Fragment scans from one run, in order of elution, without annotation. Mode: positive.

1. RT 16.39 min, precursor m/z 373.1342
    {87.0410, 18}
    {123.9410, 21}
    {153.1080, 24}
    {157.1327, 22}
    {167.0696, 16}
    {170.0148, 21}
    {173.0764, 23}
    {177.1073, 17}
    {197.1337, 17}
    {241.9466, 18}
    {247.0666, 19}
    {253.2115, 91}
    {253.2517, 23}
    {254.2150, 43}
    {275.2509, 17}
    {302.2339, 21}
    {303.0194, 19}
    {310.1384, 19}
    {316.8329, 18}
    {327.0947, 19}
    {353.1828, 32}
    {355.0463, 28}
    {356.0768, 18}
    {356.2732, 17}
    {357.1435, 31}
    {371.1235, 19}
    {371.1596, 91}
    {373.1299, 100}

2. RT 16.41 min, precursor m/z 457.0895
    {107.0722, 40}
    {140.0688, 36}
    {151.0597, 33}
    {161.0970, 37}
    {177.9333, 35}
    {183.1640, 41}
    {186.9896, 36}
    {195.1163, 41}
    {200.1694, 33}
    {227.0488, 33}
    {284.1807, 47}
    {313.3114, 34}
    {315.1823, 91}
    {330.0165, 37}
    {336.2696, 33}
    {357.1419, 69}
    {357.1574, 70}
    {358.1541, 92}
    {373.1071, 52}
    {375.1154, 33}
    {375.2399, 33}
    {414.1938, 35}
    {414.2935, 34}
    {425.1098, 33}
    {439.4124, 34}
    {454.3203, 36}
    {455.1637, 44}
    {457.0885, 100}

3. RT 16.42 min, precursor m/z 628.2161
    {89.0563, 6}
    {203.1339, 7}
    {223.0644, 41}
    {224.0702, 12}
    {225.0487, 30}
    {242.1133, 7}
    {258.0708, 11}
    {282.2875, 15}
    {283.0271, 9}
    {285.0065, 17}
    {295.6962, 6}
    {297.0857, 18}
    {299.0625, 33}
    {301.0610, 7}
    {303.0208, 9}
    {306.0204, 8}
    {355.0728, 10}
    {355.1523, 7}
    {357.1406, 12}
    {371.1024, 100}
    {372.1028, 32}
    {373.0961, 11}
    {373.1180, 8}
    {375.1302, 6}
    {407.2260, 6}
    {415.2642, 9}
    {445.1185, 9}
    {522.6285, 6}

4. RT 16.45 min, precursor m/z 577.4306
    {87.0438, 89}
    {101.0957, 25}
    {117.0890, 48}
    {133.0884, 21}
    {133.0910, 36}
    {133.0945, 25}
    {157.1252, 38}
    {175.1291, 59}
    {186.1240, 20}
    {203.1276, 100}
    {233.1769, 37}
    {251.1824, 36}
    {279.1833, 23}
    {284.6938, 19}
    {284.7085, 27}
    {285.2161, 25}
    {291.2116, 70}
    {319.2071, 18}
    {319.2277, 30}
    {337.2107, 23}
    {337.2252, 23}
    {357.1510, 48}
    {377.2468, 32}
    {395.2691, 40}
    {453.3061, 24}
    {470.3337, 19}
    {493.3403, 51}
    {575.2812, 21}

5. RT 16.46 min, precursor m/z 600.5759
    {95.0841, 14}
    {101.0714, 17}
    {101.0944, 8}
    {114.0965, 9}
    {133.1028, 9}
    {177.1134, 10}
    {252.2646, 8}
    {254.2831, 15}
    {264.2617, 22}
    {266.2538, 10}
    {282.2787, 36}
    {282.2956, 15}
    {300.2881, 14}
    {301.2906, 12}
    {306.2792, 8}
    {310.3108, 11}
    {314.2768, 12}
    {342.7826, 8}
    {358.1597, 8}
    {439.1068, 13}
    {489.0694, 10}
    {498.0185, 8}
    {539.0198, 12}
    {565.5475, 13}
    {582.5175, 15}
    {582.5490, 67}
    {583.5573, 29}
    {600.5680, 100}

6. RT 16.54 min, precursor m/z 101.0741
    {76.3793, 13}
    {77.5598, 13}
    {98.9837, 100}

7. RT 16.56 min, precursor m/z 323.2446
    {95.0449, 42}
    {98.9823, 100}
    {108.0470, 46}
    {123.9393, 12}
    {143.0887, 37}
    {187.1529, 35}
    {193.0094, 60}
    {209.1189, 61}
    {217.0153, 37}
    {217.1822, 21}
    {230.1665, 12}
    {238.9155, 60}
    {239.0077, 33}
    {250.8879, 28}
    {263.1207, 68}
    {276.1761, 42}
    {277.1819, 26}
    {279.0992, 42}
    {280.0950, 33}
    {306.0917, 47}
    {306.1586, 46}
    {321.1528, 56}
    {321.3065, 18}

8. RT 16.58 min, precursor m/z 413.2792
    {109.1014, 5}
    {142.0743, 6}
    {148.1239, 9}
    {157.0848, 5}
    {173.1328, 5}
    {183.9936, 5}
    {189.0166, 27}
    {189.1393, 6}
    {190.9161, 5}
    {204.0475, 6}
    {271.1538, 11}
    {279.1350, 6}
    {299.9468, 5}
    {301.1413, 100}
    {301.1466, 78}
    {302.1447, 14}
    {319.1560, 6}
    {320.1581, 9}
    {342.1703, 12}
    {357.1453, 20}
    {357.1582, 21}
    {373.1229, 11}
    {379.1048, 6}
    {398.1272, 8}
    {403.7458, 6}
    {411.0935, 9}
    {411.3313, 29}
    {411.3853, 6}

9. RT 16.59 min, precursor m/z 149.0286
    {93.0334, 2}
    {93.0570, 2}
    {98.0274, 2}
    {106.9028, 2}
    {108.9064, 2}
    {109.0278, 3}
    {121.0284, 10}
    {121.0410, 5}
    {121.0557, 3}
    {123.9648, 100}
    {123.9739, 19}
    {123.9863, 7}
    {123.9990, 3}
    {124.0570, 2}
    {133.0780, 2}
    {137.9805, 2}
    {146.9825, 8}

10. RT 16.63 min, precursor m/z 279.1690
    {77.0390, 7}
    {77.0457, 5}
    {100.0780, 6}
    {105.0449, 6}
    {113.0133, 7}
    {121.0292, 12}
    {129.0682, 10}
    {141.1270, 7}
    {149.0227, 100}
    {150.0267, 11}
    {152.0605, 11}
    {157.0272, 5}
    {167.0376, 17}
    {171.0343, 8}
    {171.0944, 6}
    {173.0556, 46}
    {173.0684, 7}
    {183.0406, 15}
    {201.0443, 19}
    {205.1072, 5}
    {218.0720, 6}
    {219.0567, 71}
    {219.1017, 8}
    {220.0602, 22}
    {234.1878, 6}
    {242.0704, 6}
    {246.2684, 7}
    {266.0015, 6}

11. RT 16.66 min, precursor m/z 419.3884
    {91.0405, 19}
    {121.0271, 18}
    {125.0924, 14}
    {127.1101, 19}
    {136.0881, 14}
    {140.0652, 14}
    {147.1271, 15}
    {149.0253, 19}
    {149.0533, 14}
    {153.0777, 15}
    {156.0772, 17}
    {179.0500, 16}
    {179.1074, 15}
    {227.2334, 14}
    {249.0461, 17}
    {250.1876, 16}
    {285.1028, 15}
    {295.0832, 23}
    {314.1059, 16}
    {342.3151, 15}
    {346.0917, 24}
    {375.7828, 17}
    {385.0910, 58}
    {386.0813, 24}
    {399.0901, 24}
    {417.1083, 100}
    {417.1432, 18}
    {417.1887, 24}

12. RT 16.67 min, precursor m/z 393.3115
    {99.1155, 2}
    {113.1331, 5}
    {117.0924, 5}
    {121.0275, 3}
    {127.1510, 4}
    {149.0239, 100}
    {149.0505, 3}
    {150.0268, 17}
    {167.0353, 21}
    {183.2107, 10}
    {184.2162, 3}
    {193.1417, 2}
    {195.1251, 4}
    {241.2543, 5}
    {281.1724, 3}

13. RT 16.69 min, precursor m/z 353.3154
    {93.0866, 24}
    {103.0750, 100}
    {104.0822, 70}
    {135.1166, 70}
    {141.0598, 56}
    {146.8079, 66}
    {152.0699, 64}
    {153.0834, 58}
    {163.0966, 42}
    {184.9979, 60}
    {193.1541, 48}
    {203.0647, 40}
    {209.8656, 38}
    {211.1761, 46}
    {219.0655, 52}
    {231.0313, 38}
    {250.1731, 46}
    {265.1185, 56}
    {268.9884, 58}
    {280.0079, 30}
    {316.0297, 32}
    {321.9132, 86}
    {330.9293, 32}
    {335.0916, 40}
    {336.2556, 42}
    {351.1802, 40}
    {351.2662, 64}
    {351.2806, 26}

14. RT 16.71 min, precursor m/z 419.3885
    {91.0317, 14}
    {92.0476, 29}
    {102.1314, 15}
    {113.0980, 15}
    {117.0521, 14}
    {161.0834, 14}
    {167.0419, 14}
    {171.1605, 14}
    {173.1328, 15}
    {175.0719, 13}
    {179.0530, 16}
    {195.1218, 24}
    {217.0830, 13}
    {223.1354, 14}
    {242.0585, 20}
    {249.2345, 15}
    {272.1258, 17}
    {331.3639, 14}
    {343.0661, 14}
    {345.0736, 23}
    {354.9454, 15}
    {357.1456, 20}
    {375.2192, 14}
    {385.0715, 29}
    {385.0921, 36}
    {399.1023, 23}
    {417.1084, 100}
    {417.2996, 15}

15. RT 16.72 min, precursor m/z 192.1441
    {79.0584, 15}
    {89.0374, 15}
    {90.0452, 9}
    {95.0446, 11}
    {103.0540, 5}
    {104.9210, 2}
    {105.0724, 66}
    {105.8576, 3}
    {107.0487, 33}
    {107.0610, 16}
    {108.0200, 4}
    {108.9038, 8}
    {118.0413, 4}
    {122.0380, 6}
    {123.9649, 5}
    {124.9264, 5}
    {133.0657, 68}
    {133.1240, 4}
    {134.0678, 11}
    {134.0777, 7}
    {135.0447, 100}
    {135.0668, 5}
    {135.1077, 2}
    {136.0614, 4}
    {148.1035, 5}
    {176.0699, 5}

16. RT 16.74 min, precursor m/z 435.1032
    {98.9857, 100}
    {101.0621, 7}
    {102.1283, 8}
    {116.9946, 14}
    {117.0910, 14}
    {123.0564, 8}
    {149.0238, 13}
    {155.0500, 8}
    {165.0201, 9}
    {165.0949, 9}
    {167.0281, 8}
    {177.1277, 10}
    {193.0164, 12}
    {209.1920, 9}
    {227.2397, 18}
    {234.0473, 8}
    {239.1502, 16}
    {271.2654, 8}
    {273.0155, 9}
    {305.1348, 33}
    {329.1135, 13}
    {345.0925, 10}
    {358.1597, 10}
    {393.2967, 22}
    {407.0686, 8}
    {419.3793, 19}
    {420.3793, 8}
    {433.2086, 12}

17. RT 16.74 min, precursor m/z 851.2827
    {167.0550, 19}
    {223.0627, 30}
    {226.0493, 6}
    {285.0073, 28}
    {297.0831, 18}
    {299.0626, 47}
    {300.0574, 16}
    {303.0172, 10}
    {355.0717, 100}
    {355.0953, 14}
    {356.0679, 37}
    {356.1043, 5}
    {357.0670, 24}
    {359.0314, 51}
    {360.0276, 16}
    {362.0290, 7}
    {371.1012, 71}
    {371.1325, 14}
    {372.1019, 12}
    {373.0799, 14}
    {374.0846, 7}
    {429.0906, 11}
    {430.0909, 8}
    {430.1000, 7}
    {445.1240, 31}
    {446.1191, 10}
    {447.1218, 13}
    {447.1265, 14}

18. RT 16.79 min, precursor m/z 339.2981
    {96.9271, 9}
    {117.1035, 7}
    {166.0482, 11}
    {177.1644, 10}
    {182.8927, 6}
    {193.0137, 8}
    {205.0809, 8}
    {212.1605, 12}
    {213.1695, 7}
    {224.1243, 6}
    {236.0610, 10}
    {251.1474, 7}
    {253.0554, 7}
    {256.2703, 7}
    {260.1297, 7}
    {269.1015, 7}
    {273.1824, 7}
    {276.1126, 7}
    {281.0335, 7}
    {303.3020, 6}
    {307.1693, 7}
    {323.1118, 5}
    {323.1394, 5}
    {337.0983, 5}
    {337.1601, 9}
    {337.2023, 10}
    {337.2909, 20}
    {339.2980, 100}

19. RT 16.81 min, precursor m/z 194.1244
    {77.0430, 2}
    {78.0473, 2}
    {79.0545, 4}
    {89.0382, 5}
    {90.0478, 5}
    {90.0631, 3}
    {91.0522, 2}
    {95.0495, 5}
    {103.0534, 4}
    {105.0700, 52}
    {106.0720, 7}
    {107.0480, 46}
    {107.0684, 4}
    {111.0447, 2}
    {124.9674, 2}
    {133.0666, 40}
    {133.0869, 2}
    {134.0683, 7}
    {135.0458, 100}
    {136.0449, 14}
    {137.0542, 2}
    {151.1501, 2}
    {176.1410, 2}
    {177.0931, 2}
    {192.1362, 14}

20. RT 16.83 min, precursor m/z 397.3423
    {77.0470, 10}
    {111.0818, 12}
    {142.9365, 22}
    {165.0909, 11}
    {174.1091, 10}
    {189.0467, 10}
    {190.9436, 11}
    {196.1239, 15}
    {213.0109, 10}
    {221.0207, 10}
    {239.1238, 12}
    {252.1917, 18}
    {296.2098, 13}
    {297.2373, 20}
    {298.2502, 67}
    {319.2573, 10}
    {336.1434, 10}
    {340.3863, 12}
    {341.1549, 10}
    {357.1493, 100}
    {357.1700, 20}
    {357.1841, 12}
    {358.1583, 17}
    {375.1570, 15}
    {379.3080, 15}
    {382.3547, 10}
    {387.0536, 12}
    {395.1640, 10}

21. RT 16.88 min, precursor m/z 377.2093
    {83.0378, 3}
    {106.9487, 3}
    {107.9659, 3}
    {118.9696, 3}
    {127.1485, 2}
    {139.9131, 3}
    {140.0761, 3}
    {150.1299, 3}
    {185.0729, 2}
    {193.1478, 3}
    {194.8556, 3}
    {259.1406, 3}
    {261.1331, 3}
    {297.1379, 3}
    {297.2418, 100}
    {297.2646, 14}
    {298.2432, 13}
    {298.2948, 3}
    {299.2514, 5}
    {302.9210, 3}
    {307.1479, 3}
    {311.1224, 4}
    {327.0420, 7}
    {327.0782, 3}
    {337.1208, 3}
    {375.2490, 4}
    {375.2993, 3}
    {375.3379, 5}

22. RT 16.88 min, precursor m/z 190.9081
    {79.0548, 4}
    {89.0392, 13}
    {90.0475, 7}
    {91.0535, 3}
    {95.0500, 3}
    {103.0550, 11}
    {105.0702, 100}
    {107.0498, 3}
    {118.0418, 8}
    {121.9694, 3}
    {122.0365, 4}
    {133.0186, 3}
    {133.0646, 98}
    {133.1693, 2}
    {134.0718, 9}
    {134.0746, 7}
    {135.0455, 7}
    {174.0867, 3}

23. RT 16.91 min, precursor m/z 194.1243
    {79.0558, 2}
    {89.0384, 2}
    {103.0555, 3}
    {105.0705, 20}
    {106.0745, 5}
    {107.0494, 55}
    {108.0537, 3}
    {133.0655, 29}
    {134.0674, 6}
    {135.0448, 100}
    {135.0770, 4}
    {136.0450, 10}
    {176.0725, 3}
    {192.1389, 11}

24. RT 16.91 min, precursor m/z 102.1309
    {75.1004, 19}
    {100.0773, 37}
    {102.1277, 100}

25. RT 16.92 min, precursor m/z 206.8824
    {98.0577, 5}
    {103.0555, 13}
    {104.0588, 2}
    {105.0480, 5}
    {105.0706, 16}
    {107.0452, 18}
    {107.0539, 11}
    {119.0480, 7}
    {122.0380, 6}
    {132.0822, 7}
    {133.0728, 5}
    {135.1024, 5}
    {147.0454, 7}
    {147.0813, 17}
    {149.0609, 100}
    {149.1561, 3}
    {150.0624, 5}
    {150.8642, 3}
    {157.0848, 6}
    {160.9805, 5}
    {205.0970, 5}

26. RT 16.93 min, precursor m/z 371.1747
    {83.0629, 23}
    {95.0882, 24}
    {97.1028, 38}
    {117.0720, 27}
    {121.0642, 32}
    {127.1520, 35}
    {135.0259, 31}
    {140.0706, 35}
    {140.0978, 23}
    {158.9668, 26}
    {179.9689, 25}
    {200.8826, 23}
    {203.0691, 23}
    {221.1208, 38}
    {228.1713, 39}
    {229.0208, 23}
    {246.1052, 31}
    {256.1919, 28}
    {264.8394, 26}
    {275.3069, 27}
    {287.0421, 27}
    {312.3395, 26}
    {315.1568, 27}
    {324.3210, 27}
    {341.2086, 25}
    {368.4255, 38}
    {369.3784, 78}
    {369.4297, 100}

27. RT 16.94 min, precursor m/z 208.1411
    {91.0727, 11}
    {105.0402, 14}
    {105.0740, 23}
    {106.0703, 14}
    {106.9931, 11}
    {107.0488, 28}
    {107.0766, 16}
    {115.0666, 10}
    {120.0523, 18}
    {123.0548, 11}
    {134.0972, 9}
    {134.1273, 10}
    {140.0598, 20}
    {140.0694, 32}
    {140.0833, 11}
    {147.0826, 13}
    {148.0570, 11}
    {148.1091, 13}
    {149.0597, 79}
    {149.0738, 50}
    {150.0634, 47}
    {151.0454, 18}
    {169.0422, 11}
    {177.0564, 10}
    {179.0910, 12}
    {188.1070, 15}
    {192.1064, 100}
    {198.1237, 16}

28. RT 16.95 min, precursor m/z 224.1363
    {77.0406, 4}
    {79.0535, 8}
    {81.0328, 2}
    {91.0543, 49}
    {92.0593, 4}
    {93.0699, 70}
    {94.0710, 6}
    {95.0492, 5}
    {103.0553, 12}
    {104.0570, 2}
    {115.9662, 2}
    {118.0408, 3}
    {119.0494, 14}
    {121.0657, 55}
    {122.0695, 8}
    {132.9578, 2}
    {148.9591, 4}
    {155.9733, 6}
    {161.9673, 3}
    {165.0553, 100}
    {165.0803, 8}
    {166.0592, 13}
    {177.9580, 3}
    {178.1201, 3}
    {179.9803, 2}

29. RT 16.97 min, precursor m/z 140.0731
    {83.9344, 7}
    {84.9642, 9}
    {88.0034, 7}
    {93.0393, 9}
    {96.9716, 9}
    {96.9829, 10}
    {111.0206, 8}
    {112.9727, 6}
    {115.9631, 28}
    {116.9731, 100}
    {116.9845, 20}
    {117.9446, 17}
    {117.9599, 7}
    {117.9798, 7}
    {118.0247, 11}
    {118.9662, 12}
    {120.9042, 5}
    {121.0339, 8}
    {122.0509, 17}
    {123.9598, 6}
    {130.9867, 7}
    {131.9731, 11}
    {133.9590, 6}
    {133.9749, 27}
    {135.9561, 10}
    {135.9767, 19}
    {137.9643, 8}
    {138.0974, 6}

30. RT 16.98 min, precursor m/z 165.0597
    {84.9388, 12}
    {84.9601, 100}
    {97.9531, 11}
    {102.9654, 27}
    {103.9495, 12}
    {104.9617, 12}
    {106.9820, 10}
    {107.0452, 38}
    {117.0456, 14}
    {117.9595, 33}
    {117.9682, 12}
    {118.9666, 74}
    {118.9846, 14}
    {120.9637, 26}
    {121.9585, 13}
    {122.9626, 17}
    {125.9826, 13}
    {132.9686, 17}
    {134.9671, 21}
    {135.9689, 21}
    {148.9608, 26}
    {149.9593, 10}
    {150.9585, 87}
    {151.9605, 12}
    {152.9528, 39}
    {154.9556, 21}
    {158.9611, 10}
    {162.0154, 14}
